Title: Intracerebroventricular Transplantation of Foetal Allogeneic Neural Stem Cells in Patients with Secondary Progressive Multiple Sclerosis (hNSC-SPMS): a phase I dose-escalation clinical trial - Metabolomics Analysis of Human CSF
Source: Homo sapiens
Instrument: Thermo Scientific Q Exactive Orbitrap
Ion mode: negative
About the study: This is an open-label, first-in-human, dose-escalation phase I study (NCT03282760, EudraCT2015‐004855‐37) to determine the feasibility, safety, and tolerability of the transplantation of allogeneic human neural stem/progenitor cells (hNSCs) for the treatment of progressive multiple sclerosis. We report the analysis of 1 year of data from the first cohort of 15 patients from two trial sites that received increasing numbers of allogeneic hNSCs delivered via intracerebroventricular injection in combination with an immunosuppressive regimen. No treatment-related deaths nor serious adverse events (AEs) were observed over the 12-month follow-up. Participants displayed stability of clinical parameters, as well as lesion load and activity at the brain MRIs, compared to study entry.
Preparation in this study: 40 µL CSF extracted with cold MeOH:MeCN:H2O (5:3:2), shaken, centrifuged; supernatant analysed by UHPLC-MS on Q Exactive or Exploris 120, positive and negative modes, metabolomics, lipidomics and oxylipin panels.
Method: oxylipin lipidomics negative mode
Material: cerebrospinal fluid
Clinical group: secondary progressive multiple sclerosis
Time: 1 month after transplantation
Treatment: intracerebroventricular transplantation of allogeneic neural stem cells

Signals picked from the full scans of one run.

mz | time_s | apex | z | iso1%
135.0470 | 264 | 9.5e5 | - | -
375.0417 | 264 | 7.5e5 | - | -
118.9611 | 264 | 4.5e5 | - | -
309.1741 | 265 | 5.8e5 | 1 | 16
112.9843 | 265 | 4.3e5 | - | -
221.1542 | 265 | 4.3e5 | - | -
327.2540 | 266 | 3.5e5 | 1 | 21
374.0448 | 266 | 1.1e6 | - | -
389.0765 | 268 | 1.4e8 | 1 | 35
435.0818 | 268 | 7.0e7 | 1 | 35
449.0431 | 268 | 1.9e7 | 1 | 37
599.0602 | 268 | 9.8e6 | 1 | 53
425.0533 | 268 | 9.8e6 | 1 | 29
671.0999 | 268 | 9.0e6 | 1 | 61
521.0825 | 268 | 5.4e6 | 1 | 44
495.0488 | 268 | 3.6e6 | 1 | 35
299.0265 | 268 | 3.4e6 | - | -
317.0369 | 268 | 3.3e6 | - | -
311.1687 | 268 | 3.1e6 | 1 | 19
479.1081 | 268 | 2.3e6 | 1 | 31
377.0039 | 268 | 2.3e6 | 1 | 28
393.0695 | 268 | 1.4e6 | 1 | 15
509.0096 | 268 | 1.1e6 | 1 | 43
304.9643 | 268 | 1.0e6 | - | -
345.0317 | 268 | 1.0e6 | 1 | 20
423.0093 | 268 | 9.4e5 | 1 | 31
457.0642 | 268 | 9.2e5 | 1 | 34
112.9842 | 268 | 8.9e5 | - | -
743.1395 | 268 | 7.7e5 | 1 | 64
439.0749 | 268 | 7.5e5 | 1 | 24
318.0359 | 268 | 6.5e5 | 1 | 6
585.0989 | 268 | 6.1e5 | 1 | 47
493.1241 | 268 | 6.0e5 | 1 | 37
581.0487 | 268 | 5.4e5 | 1 | 44
567.0882 | 268 | 5.1e5 | 1 | 54
301.0232 | 268 | 5.0e5 | - | -
418.9585 | 268 | 4.8e5 | 1 | 34
319.0333 | 268 | 4.6e5 | 1 | 22
282.9945 | 268 | 4.4e5 | 1 | 17
232.9243 | 268 | 4.4e5 | - | -
491.0000 | 268 | 3.8e5 | - | -
300.0255 | 268 | 6.7e5 | - | -
517.0303 | 268 | 6.4e5 | 1 | 34
429.0463 | 268 | 6.0e5 | 1 | 29
347.0114 | 268 | 3.7e5 | - | -
388.2722 | 269 | 4.3e5 | - | -
375.0245 | 269 | 6.7e5 | 1 | 22
419.3016 | 270 | 7.8e5 | 1 | 25
419.0507 | 271 | 4.2e6 | 1 | 30
277.1445 | 273 | 4.2e5 | 1 | 15
417.2859 | 274 | 1.3e6 | 1 | 23
419.3017 | 275 | 1.0e6 | 1 | 23
299.0439 | 277 | 8.5e5 | - | -
297.0472 | 277 | 5.9e6 | - | -
298.0469 | 277 | 1.3e6 | - | -
315.0580 | 277 | 3.5e5 | - | -
599.0604 | 278 | 2.4e6 | 1 | 50
509.0097 | 278 | 4.1e5 | 1 | 40
635.0371 | 278 | 3.5e5 | 1 | 52
311.2018 | 280 | 1.3e6 | 1 | 23
325.1843 | 283 | 3.0e6 | 1 | 19
293.1794 | 283 | 6.3e5 | 1 | 15
523.0621 | 286 | 3.2e5 | 1 | 49
403.0920 | 288 | 2.2e7 | 1 | 36
449.0976 | 288 | 4.4e6 | 1 | 32
439.0688 | 288 | 9.6e5 | 1 | 31
331.0526 | 288 | 3.8e5 | - | -
223.0278 | 289 | 5.0e8 | - | -
239.0592 | 289 | 3.7e8 | - | -
165.0398 | 289 | 1.6e8 | 1 | 4
224.0273 | 289 | 6.7e7 | 1 | 9
240.0587 | 289 | 5.2e7 | 1 | 9
225.0248 | 289 | 5.2e7 | 1 | 2
241.0563 | 289 | 3.9e7 | 1 | 3
166.0394 | 289 | 1.6e7 | 1 | 6
507.1212 | 289 | 1.0e7 | 1 | 38
497.0927 | 289 | 5.5e6 | 1 | 38
209.0665 | 289 | 3.6e6 | 1 | 6
223.3753 | 289 | 2.2e6 | 1 | 14
239.4449 | 289 | 1.6e6 | - | -
285.0650 | 289 | 1.3e6 | 1 | 18
211.0457 | 289 | 8.7e5 | - | -
165.2605 | 289 | 7.9e5 | - | -
222.6842 | 289 | 7.6e5 | - | -
116.9272 | 289 | 7.3e5 | - | -
238.6771 | 289 | 5.5e5 | - | -
150.9877 | 289 | 3.8e5 | - | -
449.0617 | 289 | 3.4e5 | - | -
149.0084 | 290 | 7.4e7 | 1 | 3
150.0080 | 290 | 7.1e6 | 1 | 5
222.6794 | 290 | 2.1e6 | - | -
238.6726 | 290 | 1.5e6 | - | -
223.3731 | 290 | 1.2e6 | 1 | 27
283.0857 | 290 | 9.8e5 | - | -
223.3790 | 290 | 8.0e5 | - | -
239.4425 | 290 | 7.8e5 | - | -
164.8180 | 290 | 7.6e5 | - | -
239.4489 | 290 | 6.3e5 | - | -
167.0191 | 290 | 6.2e5 | - | -
206.9959 | 290 | 4.7e5 | - | -
210.0658 | 290 | 3.6e5 | - | -
135.0471 | 290 | 3.2e5 | - | -
373.0450 | 290 | 2.2e7 | 1 | 25
463.0955 | 290 | 1.8e6 | 1 | 41
499.0718 | 290 | 1.8e6 | 1 | 30
343.0527 | 290 | 6.4e5 | 1 | 10
228.9656 | 290 | 5.1e5 | - | -
100.9322 | 290 | 4.4e5 | - | -
509.1002 | 291 | 1.1e6 | 1 | 38
301.0055 | 291 | 9.6e5 | 1 | 18
419.0507 | 291 | 7.4e5 | 1 | 28
441.0324 | 291 | 5.5e5 | 1 | 33
445.0846 | 291 | 4.9e5 | 1 | 30
297.0470 | 292 | 6.1e6 | - | -
298.0462 | 292 | 1.1e6 | - | -
299.0437 | 292 | 9.1e5 | - | -
433.1025 | 292 | 1.6e6 | 1 | 29
299.0264 | 292 | 6.2e5 | - | -
447.0640 | 293 | 1.8e6 | 1 | 35
493.0695 | 294 | 4.8e5 | 1 | 32
373.0452 | 297 | 4.8e6 | 1 | 27
540.3308 | 297 | 4.6e5 | 1 | 27
463.0955 | 297 | 4.2e5 | 1 | 38
599.0601 | 297 | 5.0e5 | 1 | 50
339.1999 | 298 | 1.7e6 | 1 | 20
493.0696 | 298 | 8.8e5 | 1 | 40
371.0659 | 299 | 1.8e6 | 1 | 25
433.1027 | 300 | 1.1e6 | 1 | 31
373.0452 | 301 | 5.9e6 | 1 | 29
387.0973 | 301 | 2.1e6 | 1 | 28
301.0057 | 301 | 4.0e5 | - | -
566.3465 | 301 | 4.7e5 | 1 | 27
447.0641 | 302 | 1.7e6 | 1 | 38
225.0072 | 302 | 1.4e6 | - | -
493.0696 | 305 | 3.1e6 | 1 | 39
449.0432 | 307 | 1.7e7 | 1 | 40
521.0825 | 307 | 5.4e6 | 1 | 46
599.0601 | 307 | 2.4e6 | 1 | 55
495.0490 | 307 | 2.1e6 | 1 | 37
575.0701 | 307 | 2.0e6 | 1 | 45
585.0989 | 307 | 1.8e6 | 1 | 51
377.0037 | 307 | 1.5e6 | 1 | 24
517.0305 | 307 | 1.4e6 | 1 | 36
567.0883 | 307 | 1.2e6 | 1 | 42
423.0094 | 307 | 5.9e5 | 1 | 32
304.9642 | 307 | 5.9e5 | - | -
419.0508 | 307 | 4.2e5 | 1 | 28
509.0108 | 307 | 3.9e5 | 1 | 41
629.1256 | 307 | 3.8e5 | 1 | 47
681.2964 | 307 | 4.3e6 | 1 | 38
657.1379 | 307 | 5.3e5 | 1 | 61
671.2679 | 307 | 3.4e5 | 1 | 39
655.4217 | 307 | 4.8e5 | 1 | 46
371.0659 | 312 | 9.3e5 | - | -
523.0621 | 312 | 3.6e5 | 1 | 46
447.0640 | 316 | 2.1e6 | 1 | 34
357.0138 | 316 | 1.1e6 | 1 | 26
238.6721 | 317 | 8.2e5 | - | -
297.0470 | 317 | 3.1e7 | - | -
149.0084 | 317 | 1.7e7 | - | -
209.0666 | 317 | 9.9e5 | - | -
317.0713 | 317 | 9.3e5 | - | -
222.6792 | 317 | 7.7e5 | - | -
315.0575 | 317 | 5.8e5 | - | -
223.0278 | 317 | 3.6e8 | - | -
239.0592 | 317 | 3.5e8 | - | -
313.0784 | 317 | 1.4e8 | 1 | 22
240.0589 | 317 | 5.2e7 | 1 | 9
224.0271 | 317 | 4.8e7 | 1 | 9
165.0398 | 317 | 4.3e7 | 1 | 4
241.0563 | 317 | 3.7e7 | 1 | 3
225.0248 | 317 | 3.6e7 | 1 | 2
581.1401 | 317 | 3.5e7 | 1 | 50
298.0460 | 317 | 5.0e6 | - | -
135.0470 | 317 | 4.7e6 | 1 | 4
166.0394 | 317 | 4.3e6 | 1 | 6
299.0436 | 317 | 4.0e6 | - | -
285.0649 | 317 | 1.8e6 | 1 | 15
359.0838 | 317 | 1.2e6 | 1 | 26
151.0052 | 317 | 1.1e6 | - | -
137.0263 | 317 | 9.1e5 | - | -
223.3779 | 317 | 8.2e5 | - | -
300.0429 | 317 | 4.8e5 | - | -
625.1664 | 317 | 3.8e5 | 1 | 65
571.1113 | 318 | 4.8e6 | 1 | 49
150.0080 | 318 | 1.6e6 | - | -
211.0456 | 318 | 5.0e5 | - | -
100.9322 | 318 | 3.8e5 | - | -
283.0857 | 318 | 6.7e5 | - | -
150.0117 | 318 | 4.4e5 | - | -
377.2729 | 318 | 3.9e5 | - | -
239.4451 | 318 | 1.1e6 | - | -
521.0824 | 318 | 9.7e5 | 1 | 51
222.6831 | 318 | 7.3e5 | - | -
238.6770 | 318 | 7.2e5 | - | -
112.9843 | 318 | 4.7e5 | - | -
509.0637 | 318 | 3.4e5 | 1 | 34
463.0588 | 319 | 3.5e6 | 1 | 41
223.3752 | 319 | 1.1e6 | - | -
589.0861 | 319 | 5.1e5 | 1 | 41
387.0607 | 319 | 5.0e5 | 1 | 19
449.0433 | 320 | 9.7e5 | 1 | 41
567.0884 | 320 | 3.2e5 | 1 | 46
523.0618 | 320 | 8.3e5 | 1 | 37
299.0264 | 321 | 1.6e6 | - | -
463.0590 | 323 | 2.5e6 | 1 | 36
371.0659 | 323 | 8.4e5 | 1 | 28
599.0602 | 324 | 3.1e6 | 1 | 51
645.0658 | 324 | 1.1e6 | 1 | 52
635.0370 | 324 | 5.9e5 | 1 | 51
509.0095 | 324 | 5.1e5 | 1 | 40
449.3121 | 325 | 6.9e5 | 1 | 25
523.0620 | 326 | 1.3e6 | 1 | 43
447.0641 | 327 | 4.4e5 | 1 | 37
581.0492 | 329 | 3.3e5 | 1 | 49
671.1000 | 329 | 6.9e6 | 1 | 61
375.2752 | 331 | 2.3e6 | 1 | 23
365.2464 | 331 | 4.4e5 | 1 | 20
255.2329 | 331 | 3.5e5 | 1 | 18
299.0264 | 333 | 2.7e6 | - | -
300.0256 | 333 | 4.9e5 | - | -
301.0232 | 333 | 3.6e5 | - | -
707.0769 | 334 | 8.3e5 | 1 | 56
671.1001 | 334 | 1.1e7 | 1 | 62
717.1055 | 334 | 4.4e6 | 1 | 62
567.0883 | 334 | 3.1e6 | 1 | 45
581.0490 | 334 | 6.7e5 | 1 | 50
731.1573 | 334 | 6.3e5 | 1 | 67
255.2328 | 335 | 6.4e5 | - | -
447.0641 | 336 | 3.0e6 | 1 | 37
375.2752 | 336 | 1.5e6 | 1 | 22
599.0602 | 336 | 7.9e5 | 1 | 49
365.2463 | 336 | 5.4e5 | 1 | 21
116.9272 | 336 | 4.3e5 | - | -
112.9842 | 336 | 3.5e5 | - | -
283.2642 | 337 | 3.6e5 | - | -
460.0768 | 337 | 1.1e6 | - | -
505.9227 | 337 | 4.2e5 | 1 | 48
461.1159 | 337 | 3.2e8 | 1 | 42
507.1210 | 337 | 1.4e8 | 1 | 44
497.0926 | 337 | 5.6e6 | 1 | 38
511.1156 | 337 | 3.1e6 | 1 | 27
593.1222 | 337 | 2.8e6 | 1 | 55
551.1476 | 337 | 1.8e6 | 1 | 33
417.0716 | 337 | 1.1e6 | 1 | 37
435.0821 | 337 | 1.1e6 | 1 | 35
460.0930 | 337 | 1.0e6 | - | -
445.0843 | 337 | 1.0e6 | 1 | 36
508.3133 | 337 | 7.2e5 | 1 | 45
683.1729 | 337 | 5.1e5 | - | -
684.1737 | 337 | 4.2e5 | 1 | 53
282.9948 | 337 | 3.6e5 | - | -
389.0765 | 338 | 1.2e7 | 1 | 29
371.0657 | 338 | 7.3e6 | 1 | 30
465.1094 | 338 | 6.8e6 | 1 | 21
743.1392 | 338 | 2.0e6 | 1 | 61
373.0453 | 338 | 7.4e5 | 1 | 24
597.0803 | 338 | 7.3e5 | 1 | 53
359.0836 | 338 | 6.0e5 | 1 | 11
501.0869 | 338 | 6.0e5 | 1 | 32
505.9402 | 338 | 4.6e5 | - | -
317.0368 | 338 | 4.1e5 | - | -
565.1645 | 338 | 3.5e5 | 1 | 42
521.0823 | 339 | 2.9e6 | 1 | 41
611.1327 | 340 | 3.8e5 | 1 | 57
671.0998 | 341 | 3.2e6 | 1 | 56
599.0602 | 341 | 9.6e5 | 1 | 50
313.0785 | 341 | 7.9e7 | 1 | 23
165.0398 | 341 | 5.5e7 | 1 | 4
655.1592 | 341 | 2.5e7 | 1 | 58
239.0593 | 341 | 2.0e7 | 1 | 2
223.0278 | 341 | 1.9e7 | 1 | 3
149.0084 | 341 | 1.4e7 | 1 | 3
297.0470 | 341 | 1.3e7 | - | -
166.0394 | 341 | 5.6e6 | 1 | 7
387.0972 | 341 | 3.2e6 | 1 | 26
135.0470 | 341 | 3.0e6 | - | -
240.0582 | 341 | 2.9e6 | 1 | 9
224.0272 | 341 | 2.5e6 | 1 | 9
298.0461 | 341 | 2.3e6 | 1 | 6
299.0438 | 341 | 1.7e6 | - | -
316.0747 | 341 | 1.6e6 | 1 | 8
150.0080 | 341 | 1.4e6 | 1 | 7
317.0713 | 341 | 5.0e5 | 1 | 9
649.1259 | 341 | 4.8e5 | 1 | 28
645.1305 | 342 | 2.5e6 | 1 | 50
209.0665 | 342 | 1.0e6 | 1 | 4
137.0263 | 342 | 4.3e5 | - | -
475.1314 | 344 | 3.6e5 | 1 | 41
611.1328 | 346 | 6.3e6 | 1 | 55
567.0881 | 346 | 4.0e6 | 1 | 49
449.0432 | 346 | 1.8e6 | 1 | 32
674.1284 | 346 | 4.8e5 | 1 | 57
419.0507 | 346 | 3.4e5 | 1 | 30
521.0824 | 346 | 3.9e7 | 1 | 48
445.0846 | 346 | 8.3e6 | 1 | 37
647.1095 | 346 | 2.0e6 | 1 | 53
657.1378 | 346 | 1.8e6 | 1 | 53
581.1403 | 346 | 1.5e6 | 1 | 45
525.0772 | 346 | 1.4e6 | 1 | 25
491.0902 | 346 | 1.1e6 | 1 | 38
373.0451 | 346 | 7.4e5 | 1 | 22
495.0487 | 346 | 6.8e5 | 1 | 38
593.1224 | 346 | 5.3e5 | 1 | 54
377.0036 | 346 | 4.7e5 | 1 | 26
535.1346 | 347 | 7.3e5 | 1 | 41
729.1781 | 347 | 8.8e6 | 1 | 67
165.0398 | 347 | 3.1e7 | 1 | 4
149.0084 | 347 | 8.6e6 | 1 | 3
166.0395 | 347 | 3.1e6 | 1 | 6
387.0973 | 347 | 2.1e6 | 1 | 28
717.1054 | 347 | 9.8e5 | 1 | 55
209.0665 | 347 | 8.9e5 | 1 | 4
150.0080 | 347 | 7.9e5 | 1 | 5
135.0471 | 347 | 6.4e5 | - | -
707.0767 | 348 | 5.7e5 | 1 | 63
581.0489 | 348 | 3.6e5 | 1 | 49
255.2328 | 348 | 4.5e5 | 1 | 12
669.1200 | 348 | 4.4e5 | 1 | 60
595.1017 | 349 | 4.2e6 | 1 | 53
505.0507 | 349 | 6.1e5 | 1 | 41
223.0279 | 350 | 1.6e7 | - | -
239.0593 | 350 | 1.4e7 | - | -
671.0997 | 350 | 6.0e6 | 1 | 61
224.0270 | 350 | 2.1e6 | 1 | 9
240.0582 | 350 | 1.9e6 | 1 | 9
225.0248 | 350 | 1.6e6 | - | -
241.0563 | 350 | 1.4e6 | 1 | 3
535.0984 | 350 | 1.8e6 | 1 | 44
685.1157 | 351 | 4.9e5 | 1 | 53
519.1035 | 351 | 4.0e5 | 1 | 44
731.0667 | 351 | 3.9e5 | 1 | 65
743.1396 | 351 | 8.3e6 | 1 | 70
789.1452 | 353 | 1.3e6 | 1 | 68
729.1783 | 354 | 3.7e6 | 1 | 66
593.1223 | 354 | 1.5e7 | 1 | 57
683.1727 | 354 | 2.1e6 | 1 | 63
639.1281 | 354 | 8.5e5 | 1 | 50
